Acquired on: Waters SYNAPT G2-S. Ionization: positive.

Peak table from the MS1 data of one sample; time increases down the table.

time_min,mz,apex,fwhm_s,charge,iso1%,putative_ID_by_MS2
0.56,129.015,1.5e4,17,-,-,
0.56,144.992,5.9e3,12,-,-,
0.62,109.077,9.2e3,20,-,-,
0.70,114.067,4.2e5,20,-,-,
0.70,141.066,1.2e5,20,-,-,
0.70,160.097,1.1e5,20,-,-,C7H14NO3+
0.70,118.087,5.8e4,17,-,-,
0.70,138.055,4.1e4,20,-,-,
0.70,137.071,1.2e4,20,-,-,
0.76,144.103,1.9e6,12,1,6,
0.76,212.103,2.1e4,17,-,-,
0.76,180.895,8.5e3,17,-,-,
0.76,196.869,8.3e3,17,-,-,
0.76,124.087,7.5e3,17,-,-,
0.76,156.077,7.3e3,17,-,-,
0.76,130.087,4.2e3,17,-,-,
0.85,153.066,4.1e4,13,-,-,
0.85,144.066,1.4e4,17,-,-,
0.85,188.103,1.2e4,13,-,-,
0.85,142.087,1.1e4,24,-,-,
0.85,136.040,1.0e4,13,-,-,
0.85,252.972,7.3e3,17,-,-,
0.85,100.076,5.5e3,17,-,-,
0.85,112.051,5.4e3,17,-,-,
0.85,203.139,5.2e3,13,-,-,
0.85,204.086,4.7e3,13,-,-,
0.85,136.062,4.5e3,13,-,-,
0.91,215.017,1.1e5,20,1,6,
0.91,204.124,4.3e4,17,-,-,
0.91,236.998,1.7e4,24,1,7,
0.91,137.046,1.1e4,20,-,-,
0.91,267.059,9.1e3,17,-,-,
0.91,389.132,5.0e3,15,1,16,
0.99,367.150,2.5e4,20,1,22,
0.99,393.983,1.3e4,15,-,-,
0.99,423.008,1.0e4,15,-,-,
0.99,201.956,8.5e3,20,1,7,
0.99,153.041,5.1e3,20,-,-,
0.99,160.134,4.3e3,15,-,-,
1.04,202.119,2.9e4,20,-,-,
1.04,262.129,1.4e4,16,-,-,
1.04,130.051,7.0e3,23,-,-,
1.04,240.108,6.9e3,20,-,-,
1.04,217.119,6.6e3,20,-,-,
1.04,139.003,5.3e3,16,-,-,
1.04,112.076,4.5e3,16,-,-,
1.04,199.108,4.4e3,16,-,-,
1.10,160.109,6.6e4,15,1,7,
1.10,239.100,2.4e4,20,-,-,
1.10,247.129,1.8e4,20,1,11,
1.10,344.059,1.7e4,12,-,-,
1.10,136.076,1.6e4,12,1,11,
1.10,146.082,1.4e4,12,-,-,
1.10,204.134,1.0e4,15,-,-,
1.10,119.050,9.7e3,15,-,-,
1.10,165.055,9.7e3,15,-,-,
1.10,123.045,8.8e3,15,-,-,
1.10,215.139,8.4e3,20,-,-,
1.10,182.082,8.1e3,15,-,-,
1.10,235.119,7.6e3,15,-,-,
1.10,147.045,6.9e3,15,-,-,
1.10,101.060,6.8e3,15,-,-,
1.10,383.095,4.9e3,23,-,-,
1.10,290.160,4.1e3,32,1,17,
1.18,241.155,5.1e4,32,-,-,
1.18,216.033,1.7e4,13,-,-,
1.18,262.038,1.7e4,13,-,-,
1.18,284.020,1.2e4,13,-,-,
1.18,231.084,1.1e4,16,1,10,
1.18,204.064,5.2e3,16,-,-,
1.18,306.002,5.0e3,16,-,-,
1.32,174.124,1.5e5,20,1,7,
1.32,170.093,5.8e4,16,1,7,
1.32,100.076,9.9e3,25,-,-,
1.32,142.098,8.2e3,16,-,-,
1.32,136.062,8.1e3,16,-,-,
1.32,268.104,6.7e3,20,-,-,
1.37,153.066,1.2e5,16,1,6,
1.37,136.040,1.7e4,16,-,-,
1.37,330.060,1.0e4,20,-,-,
1.37,326.087,6.7e3,16,-,-,
1.37,154.050,5.6e3,16,-,-,
1.45,182.067,1.5e4,12,-,-,
1.45,144.066,8.7e3,15,-,-,
1.51,120.081,4.9e4,16,1,9,
1.51,343.063,4.5e4,16,1,13,
1.51,276.144,3.6e4,16,1,12,
1.51,239.100,1.4e4,16,-,-,
1.51,257.113,1.3e4,16,-,-,
1.51,168.063,7.1e3,12,-,-,
1.51,103.055,6.4e3,16,-,-,
1.51,166.050,6.2e3,16,-,-,
1.51,167.032,5.8e3,16,-,-,
1.51,365.045,5.8e3,16,-,-,
1.51,145.050,5.6e3,20,-,-,
1.51,140.082,4.7e3,16,-,-,
1.57,203.082,2.2e4,15,1,15,
1.57,407.115,1.6e4,12,-,-,
1.57,221.092,1.3e4,28,-,-,
1.57,175.087,1.1e4,15,-,-,
1.57,218.139,1.1e4,12,-,-,
1.57,260.149,5.9e3,12,-,-,
1.57,157.076,5.9e3,15,-,-,
1.65,180.088,3.2e4,40,-,-,
1.65,184.055,7.4e3,20,-,-,
1.70,262.165,5.9e4,17,-,-,
1.70,227.103,8.9e3,17,-,-,
1.70,249.085,7.9e3,17,-,-,
1.70,180.102,5.2e3,34,-,-,
1.70,148.040,5.1e3,13,-,-,
1.70,223.107,4.8e3,25,-,-,
1.70,226.069,4.4e3,17,-,-,
1.78,167.057,2.4e5,12,-,-,
1.78,239.100,8.5e4,17,1,10,
1.78,231.084,4.5e4,17,-,-,
1.78,367.150,4.2e4,13,-,-,
1.78,303.095,2.7e4,24,-,-,
1.78,171.113,4.8e3,37,-,-,
1.84,120.081,3.1e5,17,1,8,
1.84,290.160,5.0e4,13,1,15,
1.84,166.087,3.5e4,17,1,11,
1.84,103.055,3.3e4,20,-,-,
1.84,242.100,2.1e4,17,-,-,
1.84,302.160,1.6e4,12,-,-,
1.84,253.117,1.5e4,12,-,-,
1.84,401.142,1.5e4,12,-,-,
1.84,100.076,7.5e3,20,-,-,
1.84,184.097,6.7e3,20,-,-,
1.84,192.066,6.2e3,17,-,-,
1.84,316.096,5.4e3,17,-,-,
1.84,245.099,4.1e3,20,-,-,
1.93,197.067,1.3e5,12,-,-,
1.93,132.045,8.1e4,12,-,-,
1.93,126.092,7.4e4,20,-,-,
1.93,279.134,3.8e4,25,-,-,
1.93,237.124,2.3e4,16,-,-,
1.93,381.079,1.5e4,16,-,-,
1.93,192.102,1.1e4,16,-,-,
1.93,213.124,1.0e4,16,-,-,
1.93,104.050,7.3e3,24,-,-,
1.93,254.102,7.1e3,29,-,-,
1.93,171.065,5.2e3,21,-,-,
1.93,107.050,4.8e3,20,-,-,
1.93,150.055,4.5e3,34,-,-,
1.99,181.073,1.4e6,21,1,1,
1.99,247.129,1.7e5,21,-,-,
1.99,201.124,8.1e4,17,-,-,
1.99,134.097,4.0e4,24,-,-,
1.99,206.045,3.9e4,12,-,-,
1.99,255.134,3.2e4,12,-,-,
1.99,121.029,2.6e4,17,-,-,
1.99,195.112,2.2e4,32,-,-,
1.99,130.050,1.6e4,25,-,-,
1.99,277.116,1.6e4,12,-,-,
1.99,286.140,1.3e4,12,-,-,
1.99,229.118,1.2e4,25,-,-,
1.99,209.128,9.9e3,17,-,-,
1.99,269.111,8.0e3,17,-,-,
1.99,243.083,7.6e3,16,-,-,
1.99,110.072,5.6e3,21,-,-,
1.99,156.078,4.6e3,24,-,-,
1.99,191.070,4.3e3,21,-,-,
2.05,148.113,7.1e5,16,-,-,C10H14N+
2.05,188.071,4.2e5,16,-,-,C11H10NO2+
2.05,146.061,1.9e5,16,-,-,
2.05,144.081,6.4e4,24,-,-,
2.05,151.039,6.1e4,12,-,-,
2.05,118.066,5.9e4,16,-,-,
2.05,319.136,4.6e4,24,-,-,
2.05,162.056,4.6e4,16,-,-,C9H8NO2+
2.05,211.058,4.3e4,21,-,-,
2.05,205.097,4.3e4,21,-,-,
2.05,385.146,3.5e4,16,1,16,
2.05,133.089,3.2e4,21,-,-,
2.05,132.081,2.3e4,16,-,-,
2.05,117.071,2.2e4,12,-,-,
2.05,115.055,2.0e4,16,-,-,
2.05,143.073,1.4e4,21,-,-,
2.05,235.108,1.3e4,16,-,-,
2.05,399.126,1.3e4,16,1,20,
2.05,117.058,9.6e3,29,-,-,
2.05,302.196,8.5e3,21,-,-,
2.05,326.159,7.4e3,21,-,-,
2.05,163.039,7.3e3,17,-,-,
2.05,255.084,6.2e3,21,-,-,
2.05,344.206,5.2e3,16,-,-,
2.05,160.076,4.9e3,42,-,-,
2.05,183.113,4.8e3,17,-,-,
2.05,133.103,4.0e3,41,-,-,
2.13,153.055,5.0e4,17,-,-,
2.13,317.121,4.3e4,17,-,-,
2.13,295.129,3.1e4,21,-,-,
2.13,288.180,2.7e4,20,-,-,
2.13,116.071,2.2e4,17,-,-,
2.13,125.060,2.0e4,33,-,-,
2.13,197.129,1.8e4,17,-,-,
2.13,166.087,1.7e4,17,-,-,
2.13,195.065,1.2e4,17,-,-,
2.13,165.055,8.7e3,17,-,-,
2.13,210.113,7.9e3,12,-,-,
